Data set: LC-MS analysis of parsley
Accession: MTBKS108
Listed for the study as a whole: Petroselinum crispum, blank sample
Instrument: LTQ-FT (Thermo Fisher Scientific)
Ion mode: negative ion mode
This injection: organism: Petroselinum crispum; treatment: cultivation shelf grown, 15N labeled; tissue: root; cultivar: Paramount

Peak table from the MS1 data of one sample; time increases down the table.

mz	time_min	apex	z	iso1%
418.8891	9.33	1.7e4	1	23
532.8694	9.33	1.1e4	1	49
614.1747	9.53	1.3e4	-	-
559.9108	9.56	3.3e4	-	-
504.9218	9.64	1.3e4	-	-
603.4016	9.68	1.9e4	-	-
921.1818	9.70	1.6e4	-	-
1112.1514	9.70	1.4e4	-	-
530.9144	9.70	1.4e4	-	-
912.5174	9.70	1.3e4	-	-
844.1957	9.73	1.2e4	-	-
889.8529	9.75	1.7e4	-	-
614.1660	9.75	1.7e4	-	-
948.8411	9.75	1.1e4	-	-
816.8660	9.78	4.2e4	2	73
501.4206	9.78	2.8e4	-	-
960.3416	9.78	2.6e4	-	-
717.8821	9.78	2.1e4	-	-
932.3464	9.78	1.9e4	-	-
616.3997	9.82	3.6e4	-	-
1073.8241	9.82	3.5e4	-	-
900.8535	9.82	2.7e4	2	88
1017.8328	9.82	2.5e4	-	-
646.3944	9.82	2.3e4	-	-
1016.3331	9.82	2.0e4	-	-
1001.3364	9.82	1.6e4	-	-
930.3475	9.82	1.5e4	-	-
997.8373	9.82	1.5e4	-	-
1035.8305	9.82	1.5e4	-	-
1014.8338	9.82	1.5e4	-	-
1117.8144	9.82	1.5e4	-	-
657.8930	9.82	1.2e4	-	-
1025.8331	9.82	1.1e4	1	100
959.8425	9.84	4.6e4	-	-
588.4047	9.84	3.2e4	-	-
772.8739	9.84	3.1e4	2	129
544.4133	9.84	2.2e4	-	-
886.8548	9.84	2.2e4	2	126
614.1829	9.84	2.2e4	-	-
540.9002	9.84	1.6e4	-	-
